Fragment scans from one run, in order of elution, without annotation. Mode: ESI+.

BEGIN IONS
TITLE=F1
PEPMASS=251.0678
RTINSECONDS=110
93.069 3
118.064 6
120.081 52
121.081 4
128.049 3
133.047 2
142.074 2
146.060 16
151.039 3
166.084 7
188.071 16
189.073 3
195.068 3
206.050 3
206.082 100
207.088 4
216.066 4
221.055 2
221.080 3
234.074 8
235.094 3
251.069 51
END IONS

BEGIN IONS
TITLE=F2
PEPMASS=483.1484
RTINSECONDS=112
120.080 6
145.052 6
145.100 5
147.046 9
181.049 7
193.049 15
205.051 7
206.081 13
229.084 27
232.072 8
234.081 8
243.102 8
251.069 6
252.082 16
259.096 31
263.049 6
271.046 7
335.094 5
397.151 6
439.156 14
481.132 45
483.148 100
END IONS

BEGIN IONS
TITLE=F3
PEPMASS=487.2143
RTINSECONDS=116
85.027 4
130.049 4
145.027 4
145.049 7
145.099 4
177.055 4
189.053 5
193.050 24
201.055 4
205.049 8
207.062 4
211.020 5
223.094 5
229.051 7
229.086 23
230.090 5
243.104 14
259.096 54
260.099 7
335.097 11
355.106 7
487.215 100
END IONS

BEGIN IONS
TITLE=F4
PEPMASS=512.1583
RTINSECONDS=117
159.042 3
175.039 9
187.040 7
189.056 2
201.057 2
201.090 3
208.060 3
229.086 100
230.089 16
251.069 8
259.096 14
265.084 3
267.099 3
269.078 3
274.068 2
281.079 18
282.084 8
299.091 4
391.140 9
392.139 2
510.197 2
512.151 2
END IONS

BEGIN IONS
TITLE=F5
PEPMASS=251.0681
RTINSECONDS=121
95.092 7
101.061 6
115.056 12
120.082 20
128.049 6
128.992 6
135.039 8
145.072 12
146.059 11
163.072 18
179.104 7
191.068 11
191.108 6
203.069 6
206.083 61
217.157 7
234.073 7
235.089 8
235.186 7
240.036 6
243.090 7
251.070 100
END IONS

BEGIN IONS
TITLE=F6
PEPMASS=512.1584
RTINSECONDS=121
159.043 5
175.039 8
187.039 8
187.072 5
193.051 6
207.071 3
209.077 3
229.086 100
230.088 11
231.095 4
251.070 24
252.069 3
259.096 4
267.095 4
269.076 4
281.079 40
282.085 12
299.092 9
300.094 3
371.157 3
391.137 9
510.203 5
END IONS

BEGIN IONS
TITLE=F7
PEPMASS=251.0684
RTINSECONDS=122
82.037 5
103.053 5
115.054 6
119.088 5
120.080 13
129.020 5
144.058 5
147.120 6
159.082 14
177.054 12
185.105 6
193.065 6
193.089 5
195.107 6
201.059 7
205.088 5
217.027 5
227.110 6
229.053 5
241.056 8
249.075 5
251.069 100
END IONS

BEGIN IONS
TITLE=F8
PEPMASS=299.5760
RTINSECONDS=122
116.005 10
144.100 23
147.038 12
157.068 10
158.973 22
163.039 10
169.044 11
175.038 81
175.061 19
176.049 23
179.076 11
193.049 100
194.056 24
205.042 10
206.992 10
207.020 10
221.099 11
231.101 31
255.106 9
266.064 11
281.100 15
288.065 29
END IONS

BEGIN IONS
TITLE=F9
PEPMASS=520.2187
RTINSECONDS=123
119.050 10
121.030 10
121.064 26
147.044 10
152.108 27
159.044 14
175.040 52
191.143 10
193.048 16
201.089 12
207.065 100
208.069 15
209.153 25
223.062 19
223.097 13
237.113 11
237.182 14
259.099 23
265.082 13
295.189 15
358.166 16
520.219 78
END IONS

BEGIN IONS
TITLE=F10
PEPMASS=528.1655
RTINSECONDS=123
85.029 5
145.046 5
175.039 17
187.041 4
193.013 6
203.071 17
204.068 4
207.057 19
222.076 100
223.061 38
224.072 5
229.089 7
245.081 58
246.085 8
281.077 7
299.086 5
366.100 8
407.128 7
441.138 5
525.240 11
525.294 4
528.158 29
END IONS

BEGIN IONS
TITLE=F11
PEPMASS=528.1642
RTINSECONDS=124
127.038 6
175.038 11
193.012 5
203.071 15
204.074 4
207.054 21
208.037 7
222.077 100
223.059 47
224.063 5
227.069 4
229.086 13
245.081 49
246.083 13
247.090 4
267.101 7
281.079 5
366.103 9
367.103 4
407.138 5
525.239 4
528.156 31
END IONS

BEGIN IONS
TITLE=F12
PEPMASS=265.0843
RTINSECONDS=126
118.966 12
135.042 20
141.073 10
144.084 12
169.079 13
171.078 11
187.076 13
189.053 24
191.038 31
202.119 11
203.074 13
203.155 12
207.103 16
209.041 10
216.980 11
219.104 11
229.088 15
235.076 10
248.129 17
249.112 100
250.130 12
265.081 74
END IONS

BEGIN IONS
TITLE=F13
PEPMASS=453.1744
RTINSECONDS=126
127.041 3
129.051 2
134.059 2
173.099 2
175.040 4
181.098 2
187.040 2
191.056 3
206.081 20
207.087 2
208.057 2
214.060 2
223.056 2
229.087 32
230.092 2
235.072 3
245.079 2
259.094 4
341.090 2
434.183 2
451.130 3
453.173 100
END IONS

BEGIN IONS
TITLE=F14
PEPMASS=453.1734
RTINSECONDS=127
85.027 2
131.049 1
144.082 2
162.094 2
179.070 1
187.038 2
187.111 2
189.127 3
191.061 2
201.008 2
205.127 1
206.081 14
207.067 3
207.088 2
214.064 1
229.086 23
230.096 1
307.118 2
332.652 1
341.093 2
451.150 2
453.176 100
END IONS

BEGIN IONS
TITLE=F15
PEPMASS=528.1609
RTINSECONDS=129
127.041 4
145.048 3
175.039 22
176.043 3
187.037 9
192.063 4
203.071 25
204.070 3
207.055 16
217.083 5
222.076 100
223.081 11
229.088 10
245.081 57
246.084 8
247.096 14
248.097 4
366.103 5
407.127 3
525.228 5
526.228 4
528.158 30
END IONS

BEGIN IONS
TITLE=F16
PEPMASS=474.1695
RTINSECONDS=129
126.024 5
127.033 22
175.040 13
185.098 50
186.105 13
203.072 11
204.073 5
207.067 22
207.137 5
223.062 18
224.063 5
225.150 6
229.086 29
230.090 15
243.101 6
245.081 6
245.118 12
251.068 7
430.180 100
431.185 29
432.181 10
474.172 47
END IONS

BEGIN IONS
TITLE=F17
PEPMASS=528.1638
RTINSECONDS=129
97.028 1
121.029 2
127.039 3
145.051 3
175.039 5
176.048 2
179.057 1
187.039 3
203.070 11
204.073 3
207.053 20
222.077 100
223.081 13
229.084 3
245.081 18
246.082 4
247.097 4
249.111 1
366.104 3
367.099 1
525.227 2
528.157 9
END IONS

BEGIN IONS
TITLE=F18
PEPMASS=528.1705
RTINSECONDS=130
85.029 3
103.040 2
127.040 3
145.049 3
145.103 4
175.039 6
201.168 2
203.068 5
207.054 20
222.077 100
223.080 24
224.083 2
245.083 5
267.103 3
269.207 2
281.078 5
289.054 6
525.186 3
525.234 6
525.287 4
526.236 2
528.170 10
END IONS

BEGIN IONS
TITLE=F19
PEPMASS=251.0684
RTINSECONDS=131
105.031 4
123.042 6
123.065 4
124.995 6
134.063 6
146.072 5
159.081 10
160.084 4
161.098 9
175.075 9
177.054 5
195.068 7
204.077 6
205.060 5
205.091 6
215.076 13
228.132 4
230.062 5
239.064 5
244.997 5
249.106 7
251.068 100
END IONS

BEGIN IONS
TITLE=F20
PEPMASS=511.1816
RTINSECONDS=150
121.028 3
187.039 4
188.072 3
223.096 6
229.086 4
242.117 7
247.095 4
251.069 13
252.072 4
260.130 5
261.078 3
281.079 32
282.082 8
299.090 9
335.092 7
407.134 5
425.142 70
426.148 18
427.148 4
508.177 4
509.174 3
511.181 100
END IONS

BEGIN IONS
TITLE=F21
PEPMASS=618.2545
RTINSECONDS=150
121.027 4
147.044 3
148.076 3
175.037 12
175.066 4
189.080 7
190.086 16
191.092 4
207.067 35
208.069 6
223.098 8
234.081 3
234.113 99
235.117 23
236.114 3
250.110 4
258.077 4
333.242 3
369.119 9
459.247 3
615.253 3
618.256 100
END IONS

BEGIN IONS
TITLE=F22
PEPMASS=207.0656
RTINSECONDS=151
81.071 12
91.053 13
99.859 6
109.063 7
119.050 44
121.098 6
132.019 7
135.043 6
145.028 5
146.108 9
147.043 28
148.049 7
157.044 8
157.985 6
161.065 5
163.040 6
164.045 25
175.041 87
176.043 10
179.052 6
203.089 6
207.068 100
END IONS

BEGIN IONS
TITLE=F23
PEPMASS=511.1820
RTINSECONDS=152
134.060 12
175.041 6
177.054 6
185.116 7
203.069 7
245.081 14
251.068 35
252.072 9
261.121 11
265.111 8
269.081 8
281.079 84
282.081 15
299.090 18
397.159 11
407.135 7
425.143 30
426.152 12
467.206 6
493.131 7
509.159 9
511.188 100
END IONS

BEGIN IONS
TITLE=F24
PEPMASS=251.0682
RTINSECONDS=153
79.055 9
81.058 8
105.030 12
107.086 15
136.113 26
144.095 9
166.088 11
181.113 10
187.085 13
190.095 16
193.078 8
203.068 10
204.078 13
219.025 8
221.077 8
222.030 8
223.140 8
227.065 8
232.115 11
238.061 9
245.111 10
251.068 100
END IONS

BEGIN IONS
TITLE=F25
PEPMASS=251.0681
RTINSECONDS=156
81.073 5
116.069 9
131.049 5
133.067 4
136.109 8
137.047 5
147.123 9
160.083 8
166.099 6
189.053 5
195.065 7
202.108 6
203.070 7
219.091 5
227.072 5
229.085 5
230.098 5
235.065 8
237.037 5
241.056 5
242.051 5
251.070 100
END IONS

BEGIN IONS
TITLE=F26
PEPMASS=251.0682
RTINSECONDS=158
79.053 9
81.068 6
98.976 14
121.030 6
127.052 8
138.058 7
143.000 6
144.817 5
171.005 8
174.068 8
177.009 7
181.113 12
189.057 20
193.125 7
203.069 5
205.080 6
208.104 6
215.065 7
225.086 6
235.059 19
247.101 5
251.066 100
END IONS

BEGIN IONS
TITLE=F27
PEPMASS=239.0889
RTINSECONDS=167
87.881 1
99.118 1
105.034 6
108.089 2
118.062 1
126.097 1
127.038 1
130.038 2
130.069 2
152.040 1
156.054 2
163.117 1
175.115 1
179.042 2
191.059 2
196.050 1
201.057 1
203.073 1
203.184 1
207.157 1
233.068 1
239.090 100
END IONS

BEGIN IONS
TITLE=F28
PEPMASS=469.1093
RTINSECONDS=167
119.049 5
147.043 8
175.038 30
176.041 3
179.050 7
202.086 4
207.065 79
214.047 5
229.088 3
230.040 8
242.039 3
243.102 13
258.033 14
259.036 3
273.058 100
274.062 16
275.057 6
351.110 5
369.118 8
451.100 35
452.103 6
453.097 6
END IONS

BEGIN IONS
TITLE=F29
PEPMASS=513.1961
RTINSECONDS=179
163.039 2
165.095 4
179.071 3
189.056 3
201.163 2
206.081 2
229.083 4
245.081 5
247.090 4
252.071 6
253.050 5
259.097 8
263.060 3
281.080 3
282.078 2
367.133 5
399.176 3
409.146 7
427.158 60
428.159 10
469.221 3
513.196 100
END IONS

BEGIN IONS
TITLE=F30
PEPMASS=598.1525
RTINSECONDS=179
131.048 13
175.037 21
177.035 22
189.057 16
207.065 38
224.104 12
226.087 30
229.089 24
231.041 15
239.069 12
243.103 16
256.132 100
257.139 19
258.039 22
273.059 82
274.072 12
274.143 27
275.149 12
369.132 14
451.100 21
452.102 16
580.140 32
END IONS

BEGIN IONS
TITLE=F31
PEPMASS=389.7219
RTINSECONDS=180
86.095 14
147.044 9
159.090 10
162.067 6
165.093 5
175.038 23
179.106 6
187.038 6
194.132 6
207.098 5
229.089 27
231.105 7
327.160 5
340.207 29
340.708 15
349.136 5
354.201 10
367.739 5
371.137 5
375.727 34
381.208 5
389.721 100
END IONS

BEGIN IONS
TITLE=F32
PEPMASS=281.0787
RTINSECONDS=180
107.054 24
112.992 17
131.082 18
165.127 18
177.046 22
187.036 22
191.033 16
198.102 17
208.815 22
211.075 16
214.105 16
218.056 24
224.934 17
228.065 45
242.065 16
245.004 19
247.088 23
255.060 16
264.237 20
279.072 18
279.114 31
281.080 100
END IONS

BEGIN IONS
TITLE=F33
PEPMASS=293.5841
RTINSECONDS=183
84.959 12
98.976 27
105.034 100
139.006 17
140.987 19
157.018 18
160.005 10
171.077 9
175.027 13
189.059 22
193.047 10
201.011 23
203.106 12
217.038 11
224.110 36
225.105 21
243.019 13
251.068 81
252.075 29
259.045 12
261.027 13
269.077 27
END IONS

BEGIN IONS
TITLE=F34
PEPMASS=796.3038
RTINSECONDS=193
85.028 2
105.034 28
106.038 2
127.039 6
130.065 1
145.049 2
187.062 1
207.066 3
224.108 100
225.110 16
226.113 1
242.119 48
243.121 6
271.083 3
289.094 2
415.125 3
468.692 2
656.239 3
657.235 2
692.251 2
693.260 1
796.305 2
END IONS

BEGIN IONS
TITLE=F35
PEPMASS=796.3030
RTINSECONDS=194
105.034 27
127.040 15
145.051 8
163.075 5
167.070 6
175.041 9
207.067 35
224.106 100
225.112 34
229.085 12
241.085 5
242.118 52
243.124 16
244.123 6
271.084 6
275.073 4
369.117 7
370.137 5
468.694 13
471.227 6
693.247 5
796.306 5
END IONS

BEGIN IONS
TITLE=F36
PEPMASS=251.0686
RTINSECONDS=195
85.028 9
149.060 20
164.074 9
166.089 10
167.069 9
171.033 11
173.101 13
185.095 8
189.066 9
189.163 8
195.067 8
201.012 13
217.207 12
222.051 11
222.135 10
229.081 8
233.070 8
237.082 11
238.110 8
243.103 12
249.105 7
251.069 100
END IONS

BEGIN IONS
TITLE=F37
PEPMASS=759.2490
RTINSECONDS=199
121.027 5
145.060 10
147.045 12
167.073 5
175.040 23
177.053 5
193.047 12
205.084 5
207.065 100
208.069 13
209.084 8
213.088 6
218.080 5
229.087 43
230.088 7
249.117 7
259.093 6
267.124 5
351.107 5
369.114 7
436.154 6
500.155 5
END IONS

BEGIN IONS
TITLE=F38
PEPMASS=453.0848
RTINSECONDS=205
97.065 1
145.063 1
147.042 1
159.043 2
159.076 1
161.059 2
175.039 19
176.040 2
187.039 15
188.045 1
199.069 1
203.070 100
204.072 11
205.078 2
212.074 1
229.083 7
242.114 3
245.082 34
246.086 6
270.110 2
288.096 2
288.119 2
END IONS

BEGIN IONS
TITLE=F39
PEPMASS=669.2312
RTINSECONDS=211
167.074 4
175.039 16
177.053 4
205.086 4
229.092 5
230.088 4
230.117 4
235.103 4
251.068 100
252.073 19
269.081 15
270.084 4
283.131 5
285.117 5
310.109 4
311.126 6
345.247 4
376.668 8
441.153 96
442.159 21
443.166 4
667.223 5
END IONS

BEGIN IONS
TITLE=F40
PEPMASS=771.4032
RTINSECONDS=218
115.087 10
136.074 18
159.075 8
161.060 8
169.133 100
170.138 10
175.041 12
197.129 63
207.066 55
213.091 13
221.091 9
245.084 11
311.170 9
360.190 10
361.151 9
376.670 15
575.289 11
743.419 9
753.398 52
754.394 29
755.386 11
771.411 96
END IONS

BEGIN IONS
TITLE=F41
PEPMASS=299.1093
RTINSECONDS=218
85.033 3
109.053 3
124.056 3
136.058 3
151.114 3
155.078 3
175.039 12
180.059 3
195.101 3
211.061 8
214.102 3
221.061 3
223.095 3
231.067 3
245.085 4
264.081 3
266.114 3
271.082 3
275.076 3
280.238 3
297.068 3
299.110 100
END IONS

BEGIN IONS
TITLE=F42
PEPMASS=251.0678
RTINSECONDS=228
79.053 15
91.054 11
105.035 12
109.096 10
132.052 12
137.052 8
147.070 6
153.023 7
168.081 12
172.091 8
173.096 8
174.098 18
175.113 8
183.061 11
183.141 11
185.100 9
196.067 9
207.104 14
219.101 9
220.035 8
227.082 14
251.068 100
END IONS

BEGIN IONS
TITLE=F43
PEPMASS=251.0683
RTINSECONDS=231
86.034 19
105.034 25
105.076 18
120.047 18
140.029 13
149.134 11
158.074 12
158.102 16
171.054 13
174.057 34
185.099 16
189.078 71
190.086 20
206.080 12
217.083 28
222.086 13
227.074 19
228.082 17
232.089 13
235.087 26
236.087 28
251.070 100
END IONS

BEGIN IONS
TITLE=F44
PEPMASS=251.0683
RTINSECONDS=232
99.043 15
105.016 7
105.033 37
125.059 7
130.074 14
133.063 8
134.020 10
152.034 11
162.060 13
172.027 10
174.051 16
175.072 7
177.225 8
189.023 11
191.098 12
195.057 8
206.083 11
206.965 11
217.074 12
220.061 7
221.111 8
251.066 100
END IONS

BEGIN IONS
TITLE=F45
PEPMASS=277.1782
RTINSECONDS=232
115.055 5
117.069 2
131.050 11
175.038 5
183.041 3
187.042 7
189.053 28
201.054 12
211.073 3
219.178 8
221.045 18
222.045 3
228.078 3
241.025 3
241.085 14
243.102 100
244.103 10
259.096 12
260.093 3
265.061 3
273.075 2
277.179 86
END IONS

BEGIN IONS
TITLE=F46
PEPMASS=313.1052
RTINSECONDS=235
105.034 5
119.087 5
131.048 4
135.089 6
145.055 5
173.064 6
175.035 5
213.052 10
229.093 5
243.103 11
245.092 5
246.114 41
247.115 8
257.082 11
270.058 6
276.959 5
289.106 7
290.123 4
298.094 5
298.144 4
311.140 15
313.105 100
END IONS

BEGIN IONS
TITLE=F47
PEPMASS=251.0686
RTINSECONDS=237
85.059 5
105.032 12
127.039 7
128.044 7
131.081 7
134.064 8
148.076 12
155.068 5
172.005 6
182.071 8
186.054 7
189.048 8
192.067 6
199.074 7
201.050 9
229.037 5
234.091 7
237.030 6
243.110 8
245.001 12
249.080 7
251.070 100
END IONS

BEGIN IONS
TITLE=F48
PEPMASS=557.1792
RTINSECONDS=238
147.043 16
162.062 13
171.119 19
207.068 20
229.081 16
255.114 12
259.097 12
271.089 18
281.079 44
282.082 12
283.096 70
294.112 29
297.072 100
298.077 24
299.093 21
315.081 21
327.160 19
329.126 12
396.152 12
448.152 15
555.153 16
555.263 30
END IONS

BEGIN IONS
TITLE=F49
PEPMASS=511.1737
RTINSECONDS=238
97.033 6
146.066 6
160.076 23
176.071 55
188.070 70
189.073 8
244.132 51
245.138 6
251.069 100
252.067 9
262.145 91
263.147 22
265.085 6
269.081 12
281.078 76
282.081 11
283.095 46
284.099 16
289.068 10
299.091 19
301.106 11
509.237 43
END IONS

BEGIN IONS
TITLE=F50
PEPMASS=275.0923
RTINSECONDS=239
131.047 20
144.085 8
175.153 9
177.052 9
187.075 8
199.073 20
200.049 11
201.054 10
204.065 7
205.049 100
206.047 14
214.062 33
215.036 8
219.059 10
227.064 12
230.086 12
242.059 20
242.077 19
243.066 10
243.099 13
257.078 34
273.115 35
END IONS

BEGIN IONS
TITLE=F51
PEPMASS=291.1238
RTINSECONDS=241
154.075 6
175.038 14
189.055 6
191.034 13
203.031 8
204.041 7
214.066 7
217.048 35
217.084 6
230.092 9
233.077 7
241.082 6
251.069 100
259.046 7
259.098 10
260.076 8
266.075 6
269.077 35
274.062 9
275.091 15
289.092 10
291.125 74
END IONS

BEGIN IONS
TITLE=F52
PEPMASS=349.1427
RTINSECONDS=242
120.082 7
123.053 7
169.066 8
177.073 7
185.097 6
189.092 6
211.071 9
213.100 7
227.166 6
229.091 7
231.028 6
243.090 7
250.022 8
286.058 6
287.068 6
292.084 8
301.129 14
327.085 9
334.189 7
335.077 9
347.218 9
349.139 100
END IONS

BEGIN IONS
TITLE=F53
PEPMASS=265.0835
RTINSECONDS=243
81.046 18
113.058 38
125.095 23
131.042 21
135.081 18
141.027 18
181.085 21
182.047 18
186.022 20
186.050 21
187.063 25
194.026 21
203.188 28
206.104 23
207.077 25
207.138 23
219.030 36
219.147 26
222.024 27
227.151 29
235.995 20
237.044 100
END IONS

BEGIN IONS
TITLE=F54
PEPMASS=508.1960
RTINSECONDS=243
105.033 20
121.064 27
138.092 26
147.043 10
175.040 42
189.055 11
205.102 13
241.085 13
245.079 12
249.079 15
251.068 50
259.103 19
265.084 16
267.059 16
281.081 100
283.094 14
283.135 26
299.091 14
311.132 14
505.176 10
506.191 11
508.196 11
END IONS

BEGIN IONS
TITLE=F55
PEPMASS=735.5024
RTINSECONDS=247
190.087 1
207.066 1
248.072 1
275.159 1
277.177 34
278.180 5
279.039 1
281.083 3
288.085 2
289.098 1
299.087 1
310.107 3
312.086 1
377.234 1
379.247 100
380.248 24
381.250 3
733.288 2
END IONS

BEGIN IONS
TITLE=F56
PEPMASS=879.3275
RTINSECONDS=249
159.045 5
181.046 5
195.076 6
207.069 7
213.091 10
273.062 56
274.065 7
288.088 100
289.092 30
310.068 29
311.008 17
344.044 5
362.057 6
363.060 9
474.728 5
544.165 7
613.115 31
613.255 6
614.116 20
717.277 20
877.314 5
879.327 65
END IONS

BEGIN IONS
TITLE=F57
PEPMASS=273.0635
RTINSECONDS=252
99.079 5
107.050 4
146.060 5
158.076 4
172.099 4
184.040 6
188.070 4
201.045 6
202.052 8
202.087 9
215.064 4
216.070 7
217.071 6
219.029 5
230.046 7
243.064 5
245.075 10
254.116 7
256.136 4
257.070 8
257.099 4
273.063 100
END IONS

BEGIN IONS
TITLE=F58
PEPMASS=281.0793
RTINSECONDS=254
107.083 15
121.028 25
129.032 12
129.072 9
145.047 13
145.084 11
154.976 11
170.042 11
171.116 11
173.026 10
190.056 11
191.035 13
197.094 11
198.118 12
219.171 12
224.124 11
229.084 12
231.014 11
233.112 10
263.066 13
268.069 15
281.081 100
END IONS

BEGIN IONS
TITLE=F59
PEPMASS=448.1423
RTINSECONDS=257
131.085 3
185.094 3
189.054 3
197.100 4
217.123 5
231.108 4
233.134 4
257.079 5
267.103 3
269.080 9
283.129 3
285.111 98
286.114 15
287.127 7
299.129 4
300.129 4
309.117 5
327.123 100
328.130 10
329.135 6
427.213 4
448.140 13
END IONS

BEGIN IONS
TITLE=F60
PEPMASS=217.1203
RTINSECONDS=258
83.051 4
123.079 6
133.927 6
141.062 4
143.089 7
152.028 5
157.108 6
159.072 6
159.115 8
161.123 6
161.136 8
167.078 4
170.045 5
177.024 5
179.051 8
183.086 6
189.053 7
197.056 9
198.112 6
201.164 5
213.023 6
217.122 100
END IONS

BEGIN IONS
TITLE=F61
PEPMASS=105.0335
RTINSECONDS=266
77.038 22
105.034 100
END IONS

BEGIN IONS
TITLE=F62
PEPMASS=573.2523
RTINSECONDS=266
99.043 1
175.039 1
296.126 12
297.115 7
298.127 1
299.091 1
302.135 3
343.138 3
345.247 1
349.146 1
485.197 1
501.235 2
573.253 100
END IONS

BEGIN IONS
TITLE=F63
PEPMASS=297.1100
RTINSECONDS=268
147.051 11
168.076 10
171.052 11
175.035 11
176.047 13
177.072 10
180.084 15
188.038 10
200.051 12
207.014 11
209.092 10
231.033 10
231.105 9
231.205 13
232.109 12
256.080 9
265.084 11
273.072 13
276.911 10
277.238 13
278.221 10
297.109 100
END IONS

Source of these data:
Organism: Citrus sinensis
Mass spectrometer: maXis 4G
Preparation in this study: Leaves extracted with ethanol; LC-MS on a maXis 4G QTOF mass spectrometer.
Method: maXis 4G LC-MS
Extract: ethanol
Material: leaf
Title: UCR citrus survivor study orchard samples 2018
